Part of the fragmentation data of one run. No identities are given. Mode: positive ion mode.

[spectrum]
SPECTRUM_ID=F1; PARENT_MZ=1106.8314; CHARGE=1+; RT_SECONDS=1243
M/Z,Relative
1106.2542,100
1106.9513,94

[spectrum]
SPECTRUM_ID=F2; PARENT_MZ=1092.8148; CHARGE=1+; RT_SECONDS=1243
M/Z,Relative
1092.2059,15
1092.9438,100

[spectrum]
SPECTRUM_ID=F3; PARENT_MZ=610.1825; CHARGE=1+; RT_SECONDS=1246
M/Z,Relative
147.0655,8
149.0448,10
221.0843,34
239.0946,6
266.9989,17
281.0508,24
285.0092,14
299.0614,9
326.9654,4
344.9764,2
355.0696,100
400.9844,16
415.0361,10
418.9948,3
489.0549,2

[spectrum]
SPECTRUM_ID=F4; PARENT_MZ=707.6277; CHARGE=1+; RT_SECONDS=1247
M/Z,Relative
183.9860,7
338.2777,5
366.2874,100
367.2693,18
384.2677,6
425.4017,22
426.3984,4
552.5616,9
566.5501,6
648.6038,4
688.7562,2
689.7342,7

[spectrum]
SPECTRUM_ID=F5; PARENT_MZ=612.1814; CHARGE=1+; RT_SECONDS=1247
M/Z,Relative
147.0654,11
149.0446,15
221.0840,35
222.0843,10
223.0805,15
266.9986,16
268.9956,12
281.0505,20
282.0508,8
283.0475,17
285.0089,12
287.0060,9
299.0611,8
355.0694,60
356.0700,35
357.0671,100
402.9819,20
417.0342,11

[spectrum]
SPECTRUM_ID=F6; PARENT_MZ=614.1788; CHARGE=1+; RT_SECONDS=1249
M/Z,Relative
147.0655,10
149.0446,13
221.0840,27
222.0843,11
223.0805,29
268.9955,17
281.0504,11
283.0477,23
287.0063,13
301.0583,9
355.0695,22
356.0701,26
357.0673,100
358.0673,43
359.0650,58
402.9819,12
404.9801,15
419.0317,9

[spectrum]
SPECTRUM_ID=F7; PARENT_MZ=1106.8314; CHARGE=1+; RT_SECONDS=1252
M/Z,Relative
1105.9474,21
1106.8888,100

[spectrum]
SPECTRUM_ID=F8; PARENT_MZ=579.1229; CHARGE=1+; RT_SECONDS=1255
M/Z,Relative
221.0486,34
223.0152,14
281.1212,13
282.0642,8
283.0433,10
308.2474,15
315.2764,8
354.9825,29
356.0884,15
357.0219,31
416.0787,10
417.0529,22
491.1369,29
521.4894,6
550.5184,7
560.5630,100
561.5254,57
562.6486,7

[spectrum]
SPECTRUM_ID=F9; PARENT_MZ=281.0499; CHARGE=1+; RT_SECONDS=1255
M/Z,Relative
151.1111,12
160.9627,10
180.2334,19
225.1364,34
245.2950,100
249.0973,17
264.1216,62
264.9682,50

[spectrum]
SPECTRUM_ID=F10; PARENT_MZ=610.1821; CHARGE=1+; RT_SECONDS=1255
M/Z,Relative
147.0653,8
149.0446,10
221.0840,32
239.0943,6
266.9986,17
281.0504,24
285.0089,14
299.0610,9
326.9650,4
344.9756,2
355.0692,100
400.9839,16
415.0358,10
418.9944,3
489.0545,2

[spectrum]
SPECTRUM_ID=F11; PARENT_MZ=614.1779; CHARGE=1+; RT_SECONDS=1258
M/Z,Relative
223.0375,4
282.0997,2
282.9958,7
284.0648,3
285.0611,3
355.0376,18
356.0449,24
357.0745,100
358.0558,46
359.0304,70
372.1028,2
373.2213,7
375.1495,4
581.1213,11
596.5048,3
597.1288,6

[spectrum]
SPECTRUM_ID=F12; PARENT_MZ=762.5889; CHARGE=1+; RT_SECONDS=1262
M/Z,Relative
183.9942,100
184.9742,24
185.9610,10
478.3743,3
480.4084,2
498.4822,2
500.3575,3
502.4048,5
744.6714,7

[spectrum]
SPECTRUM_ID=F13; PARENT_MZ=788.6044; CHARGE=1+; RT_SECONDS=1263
M/Z,Relative
183.9849,100
184.9685,28
185.9380,11
770.6611,4

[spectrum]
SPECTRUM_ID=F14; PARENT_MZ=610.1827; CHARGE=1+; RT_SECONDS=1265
M/Z,Relative
147.0653,8
149.0446,11
221.0839,33
239.0944,6
266.9986,17
281.0504,23
285.0089,14
299.0611,9
326.9651,4
344.9764,2
355.0692,100
400.9839,14
415.0356,9
418.9938,3

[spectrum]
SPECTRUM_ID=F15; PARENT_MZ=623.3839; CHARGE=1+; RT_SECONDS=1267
M/Z,Relative
511.2672,10
567.3185,100
567.9358,3
605.5907,4
606.5711,16

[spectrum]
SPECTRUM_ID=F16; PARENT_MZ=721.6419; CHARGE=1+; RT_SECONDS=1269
M/Z,Relative
184.0782,2
352.3640,5
366.4294,4
380.4365,100
381.3935,19
398.4065,6
439.5075,23
440.5129,4
662.7463,5
704.8182,2

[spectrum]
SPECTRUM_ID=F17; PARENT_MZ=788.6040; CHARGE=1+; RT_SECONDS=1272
M/Z,Relative
184.0218,100
185.0026,26
186.0253,9
546.5544,2
564.4237,6
663.7101,5
770.7173,9

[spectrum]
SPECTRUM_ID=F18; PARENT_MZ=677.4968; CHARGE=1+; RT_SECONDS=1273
M/Z,Relative
150.9648,100
379.3770,3
536.6512,3
658.6124,8
659.6704,13

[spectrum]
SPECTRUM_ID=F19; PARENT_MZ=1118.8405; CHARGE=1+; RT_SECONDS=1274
M/Z,Relative
111.0436,1
143.0700,2
1118.8416,100

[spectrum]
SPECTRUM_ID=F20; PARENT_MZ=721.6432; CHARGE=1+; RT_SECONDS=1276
M/Z,Relative
366.3426,2
380.3517,100
381.3312,21
398.3796,6
439.4399,22
440.4297,5
662.6557,4

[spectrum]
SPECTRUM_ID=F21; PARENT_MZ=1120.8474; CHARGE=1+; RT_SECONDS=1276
M/Z,Relative
143.0701,1
1120.8462,100

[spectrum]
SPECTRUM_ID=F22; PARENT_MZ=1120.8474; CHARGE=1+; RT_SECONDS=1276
M/Z,Relative
1120.2336,65
1120.9757,100

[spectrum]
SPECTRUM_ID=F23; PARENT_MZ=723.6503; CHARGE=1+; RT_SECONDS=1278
M/Z,Relative
116.0703,8
117.0735,2
129.1020,1
265.2522,2
266.2559,1
367.3035,1
379.3038,1
380.3155,29
381.3185,36
382.3214,8
398.3257,1
399.3295,2
411.3575,1
439.3889,5
440.3922,9
441.3953,2
723.6505,100

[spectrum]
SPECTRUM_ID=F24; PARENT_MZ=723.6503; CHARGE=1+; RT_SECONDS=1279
M/Z,Relative
380.4267,84
381.4145,100
382.4044,12
398.3862,5
399.4241,5
439.5244,15
440.5027,25
441.5097,4
663.8181,9

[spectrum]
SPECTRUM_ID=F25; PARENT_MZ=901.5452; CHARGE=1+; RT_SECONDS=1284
M/Z,Relative
605.2935,65
623.3041,36
873.6478,20
883.5662,100
884.7952,2

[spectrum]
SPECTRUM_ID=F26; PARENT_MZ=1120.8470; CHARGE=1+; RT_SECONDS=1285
M/Z,Relative
1120.2250,33
1121.0040,100

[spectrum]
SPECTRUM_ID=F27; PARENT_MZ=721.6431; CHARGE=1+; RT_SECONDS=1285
M/Z,Relative
184.0311,4
366.2569,4
378.2739,4
380.2829,100
381.2951,20
398.2657,5
439.4072,24
440.4891,4
566.5308,6
662.5920,3
703.5728,4

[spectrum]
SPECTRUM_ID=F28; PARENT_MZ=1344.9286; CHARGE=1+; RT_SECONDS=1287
M/Z,Relative
553.3750,75
640.3735,63
658.7862,40
761.3259,47
1017.1843,41
1067.3732,72
1188.8473,31
1232.5170,20
1310.0626,34
1326.5356,67
1328.1029,100

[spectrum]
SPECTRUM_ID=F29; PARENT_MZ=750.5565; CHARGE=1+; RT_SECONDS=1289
M/Z,Relative
108.8906,9
184.0729,100
185.0769,20
224.9062,8
236.1470,11
247.0534,8
247.9594,9
363.9124,8
437.1595,8
482.3825,12
486.3807,34
495.2760,33
498.3784,49
500.3930,30
551.3214,49
552.3038,17
607.4041,14
697.5293,9

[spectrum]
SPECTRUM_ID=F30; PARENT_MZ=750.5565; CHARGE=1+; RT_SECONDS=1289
M/Z,Relative
184.0309,4
236.1009,2
468.5087,12
470.4748,5
480.4608,7
482.3751,6
486.3895,11
487.5828,2
488.5184,10
494.5847,4
498.4058,23
500.5233,22
501.4586,3
607.3133,6
609.5328,7
663.4255,100
731.7391,6
732.7175,34

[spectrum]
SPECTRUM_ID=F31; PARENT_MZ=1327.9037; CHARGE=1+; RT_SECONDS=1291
M/Z,Relative
327.1028,2
383.1563,2
384.1136,3
439.1233,7
440.2033,6
495.3276,15
496.2784,22
497.2681,10
551.4532,16
552.3481,19
553.2851,7
607.4882,18
608.4583,29
609.3823,12
663.4853,51
664.4798,100
665.5052,45
666.2946,3

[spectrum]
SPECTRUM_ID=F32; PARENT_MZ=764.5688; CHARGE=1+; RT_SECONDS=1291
M/Z,Relative
102.1273,18
184.0729,100
185.0765,25
186.0775,9

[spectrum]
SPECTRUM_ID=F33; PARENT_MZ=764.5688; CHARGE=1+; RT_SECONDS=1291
M/Z,Relative
183.9883,100
185.0489,28
186.0119,11
236.2543,2
479.5101,2
482.5798,2
500.5204,8
514.5108,3
609.7283,8
665.5287,3
706.7871,4
729.9177,5
732.7734,2
746.1039,4
746.8388,13

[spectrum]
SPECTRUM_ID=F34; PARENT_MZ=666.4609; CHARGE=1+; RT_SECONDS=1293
M/Z,Relative
260.2363,4
261.2220,3
278.2470,4
296.2580,2
440.2044,10
441.2082,19
442.2115,12
495.2256,3
496.2688,33
497.2712,92
498.2735,100
552.3307,6
553.3336,37
554.3368,55
609.3964,3
610.3987,12
648.5889,7

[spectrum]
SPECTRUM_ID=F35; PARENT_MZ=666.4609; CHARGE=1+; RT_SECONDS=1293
M/Z,Relative
553.4079,8
554.4171,13
608.6194,4
609.5235,31
610.4217,100
611.1659,2
648.6265,15

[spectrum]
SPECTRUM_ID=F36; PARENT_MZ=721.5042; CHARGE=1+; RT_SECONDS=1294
M/Z,Relative
116.0703,21
155.8362,8
184.0734,58
225.1144,9
265.2566,8
276.2412,8
380.3148,100
415.8147,8
439.1859,10
439.3832,11
459.2315,10
495.2391,25
496.2358,22
497.2465,11
551.3055,14
566.5247,11
607.3752,21
682.5297,8

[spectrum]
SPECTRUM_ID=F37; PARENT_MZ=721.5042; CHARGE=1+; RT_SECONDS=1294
M/Z,Relative
184.0551,17
322.2686,3
366.3171,5
378.3087,6
380.3278,100
381.2836,21
411.2551,4
439.3943,25
440.5365,4
465.3286,3
565.3536,7
566.5906,40
580.5771,8
653.5368,3
661.8325,4
663.7907,3
702.9501,6
703.7220,17

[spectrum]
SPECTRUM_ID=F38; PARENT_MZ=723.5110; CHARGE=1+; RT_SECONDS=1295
M/Z,Relative
116.0701,29
265.2535,7
366.2964,5
367.3030,6
380.3150,86
381.3180,100
382.3210,12
411.3506,5
439.3871,15
440.3912,27
472.3948,8
486.4128,14
487.4203,6
495.2370,19
496.2344,6
551.3013,9
552.3384,7
608.3885,7

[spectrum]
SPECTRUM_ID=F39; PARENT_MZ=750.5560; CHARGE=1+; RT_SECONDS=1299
M/Z,Relative
184.0960,5
396.2789,3
470.5437,4
486.3854,6
488.5862,4
498.4417,8
500.5104,7
579.5270,5
581.6923,7
607.5171,5
609.6487,8
663.4056,100
674.6754,4
692.6615,10
714.7797,4
731.8628,8
732.6851,45
733.7181,3

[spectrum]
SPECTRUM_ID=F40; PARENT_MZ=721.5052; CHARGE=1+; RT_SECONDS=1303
M/Z,Relative
112.9543,6
115.0094,6
116.0703,17
184.0730,100
278.7287,6
290.8103,6
332.8126,7
359.2612,6
380.3155,92
386.4101,6
439.3884,22
443.8549,6
551.2954,10
566.5211,52
576.1685,6
580.5366,8
608.3844,9
668.3190,6

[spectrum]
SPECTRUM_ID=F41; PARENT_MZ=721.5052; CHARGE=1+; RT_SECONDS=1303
M/Z,Relative
183.9383,12
282.3443,3
366.2770,4
380.2859,66
381.3598,6
439.4724,25
440.4846,6
549.7757,4
565.6372,21
566.6002,100
579.7897,13
580.6228,19
652.8018,4
662.7849,9
690.8458,3
702.6867,19
703.6335,32
704.6239,6

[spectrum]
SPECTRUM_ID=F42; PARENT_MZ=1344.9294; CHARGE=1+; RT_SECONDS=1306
M/Z,Relative
528.5123,16
560.7237,15
705.3971,19
738.6322,15
824.5461,16
1065.5536,29
1105.6462,19
1118.8867,15
1189.2267,25
1276.5332,14
1291.1400,19
1301.2218,18
1307.5601,35
1309.0228,15
1313.0569,16
1326.1616,39
1327.0244,100
1327.9232,26

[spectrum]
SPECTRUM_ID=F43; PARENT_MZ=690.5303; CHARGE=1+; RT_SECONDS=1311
M/Z,Relative
164.0432,100
164.9384,2
549.6213,7
672.6500,6

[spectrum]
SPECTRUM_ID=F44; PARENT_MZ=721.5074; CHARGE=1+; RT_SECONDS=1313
M/Z,Relative
184.0147,3
380.3278,9
439.4523,3
566.6226,3
579.6331,24
580.6109,100
581.2883,3
702.7700,4
703.7076,7

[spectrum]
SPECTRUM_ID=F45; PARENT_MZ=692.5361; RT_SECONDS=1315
M/Z,Relative
164.0927,19
165.0968,5
692.5359,100

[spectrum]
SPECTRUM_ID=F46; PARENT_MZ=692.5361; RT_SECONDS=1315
M/Z,Relative
164.0444,100
165.0170,30
674.6933,4

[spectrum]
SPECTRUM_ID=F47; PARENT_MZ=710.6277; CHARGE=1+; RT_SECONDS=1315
M/Z,Relative
366.3437,2
486.4946,17
487.5522,3
488.4969,100
489.4794,15
665.6464,2
691.8391,4
692.7154,19

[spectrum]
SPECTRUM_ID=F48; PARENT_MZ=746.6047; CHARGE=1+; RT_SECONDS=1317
M/Z,Relative
183.9668,100
384.4504,3
506.3928,3
507.4000,2
563.6515,3
584.6041,6
591.5281,50
604.7022,3
605.5781,13
648.6741,6
727.6949,3
728.6165,14
729.6358,2

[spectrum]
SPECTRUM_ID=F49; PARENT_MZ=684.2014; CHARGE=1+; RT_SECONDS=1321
M/Z,Relative
147.0654,12
149.0446,16
207.0321,13
221.0841,39
223.0631,5
225.0426,14
239.0945,7
266.9987,11
281.0505,18
285.0090,9
299.0611,6
341.0172,100
355.0694,55
359.0277,39
400.9840,14
429.0878,31
475.0023,6
666.5935,3

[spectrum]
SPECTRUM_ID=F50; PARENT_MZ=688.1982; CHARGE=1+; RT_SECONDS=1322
M/Z,Relative
147.0653,16
149.0445,21
221.0839,41
222.0846,17
223.0802,30
283.0475,15
341.0167,27
342.0174,35
343.0147,100
344.0152,41
345.0125,41
357.0669,44
358.0674,19
359.0599,19
361.0254,40
362.0259,17
363.0222,19
431.0871,20

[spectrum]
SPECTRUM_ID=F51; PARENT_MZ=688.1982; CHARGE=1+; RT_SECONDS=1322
M/Z,Relative
341.0508,6
342.0503,4
343.0122,15
343.9960,7
344.9863,6
354.9844,5
356.0724,8
357.0523,22
358.0421,9
359.0499,12
429.0699,16
430.1722,25
431.1153,100
432.0882,59
433.0594,87
645.5108,8
669.6996,4
670.6299,5

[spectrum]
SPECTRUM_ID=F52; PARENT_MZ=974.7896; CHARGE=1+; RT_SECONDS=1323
M/Z,Relative
111.0438,1
115.0752,1
143.0703,5
974.7891,100

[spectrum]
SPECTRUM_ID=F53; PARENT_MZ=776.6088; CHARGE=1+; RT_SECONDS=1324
M/Z,Relative
183.9974,100
184.9883,12
186.0345,4
688.6593,5
689.6674,3
757.7479,7
758.7227,23

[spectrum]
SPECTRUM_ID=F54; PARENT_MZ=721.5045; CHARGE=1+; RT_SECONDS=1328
M/Z,Relative
90.9320,7
104.1071,23
115.0852,13
131.9514,6
140.9335,8
145.9913,9
184.0730,51
185.0773,11
380.3152,100
391.1289,6
412.9346,8
439.3886,19
465.7008,8
545.4102,7
551.3046,17
580.5372,80
651.8085,7
683.0876,11

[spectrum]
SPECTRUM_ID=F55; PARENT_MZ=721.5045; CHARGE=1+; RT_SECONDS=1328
M/Z,Relative
380.2320,37
436.4357,3
438.4461,3
439.3958,8
513.2477,4
566.5992,9
579.6384,19
580.5483,100
581.3682,3
653.2910,4
660.6729,3
663.2819,7
665.4401,5
684.4488,4
685.5123,8
702.6207,42
703.7010,53
704.7358,7

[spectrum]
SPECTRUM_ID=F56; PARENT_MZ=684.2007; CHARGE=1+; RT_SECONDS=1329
M/Z,Relative
147.0655,12
149.0447,16
207.0321,14
221.0841,39
223.0637,6
225.0427,15
239.0944,7
266.9989,12
281.0506,16
285.0091,9
295.1023,3
299.0609,6
341.0174,100
355.0695,56
359.0278,38
400.9842,12
429.0880,31
475.0032,4

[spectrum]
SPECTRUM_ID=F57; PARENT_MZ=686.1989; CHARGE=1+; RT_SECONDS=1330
M/Z,Relative
147.0653,24
149.0446,29
207.0319,18
221.0840,54
223.0797,17
225.0426,23
281.0506,21
341.0172,91
342.0175,48
343.0150,100
355.0695,46
356.0695,22
357.0674,58
359.0281,39
360.0277,18
361.0252,39
429.0878,19
431.0858,39

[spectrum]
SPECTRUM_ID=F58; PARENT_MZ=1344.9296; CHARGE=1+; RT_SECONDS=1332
M/Z,Relative
735.5064,10
748.5577,10
784.4161,15
801.7484,14
812.5373,11
846.8829,11
854.8268,11
920.9601,13
935.7163,24
1044.2671,12
1079.0844,12
1191.9508,10
1231.3267,16
1266.8180,13
1291.0695,11
1326.0604,27
1327.0389,100
1328.0010,19

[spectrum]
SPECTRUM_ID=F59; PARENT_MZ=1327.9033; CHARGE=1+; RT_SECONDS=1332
M/Z,Relative
650.9341,8
882.8667,11
971.6517,8
975.6962,10
1049.6556,13
1139.7977,9
1171.9646,8
1202.2070,8
1237.0042,9
1253.9983,10
1273.5455,24
1282.0673,14
1284.1693,8
1292.1578,10
1295.9880,19
1309.9315,100
1310.7932,14
1319.3131,10

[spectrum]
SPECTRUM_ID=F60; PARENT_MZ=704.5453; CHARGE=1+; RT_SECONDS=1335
M/Z,Relative
164.0074,100
541.4543,3
563.5823,38
685.7162,5
686.6582,10
687.6628,2

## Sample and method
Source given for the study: soil microbial community
Mass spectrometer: LTQ Orbitrap Velos Pro
Sample: treatment: rewetting with water to 19% gravimetric water; time: 180 min after wet-up; method: LC-MS/MS positive mode, reversed-phase lipidomics; material: arid grassland soil
Data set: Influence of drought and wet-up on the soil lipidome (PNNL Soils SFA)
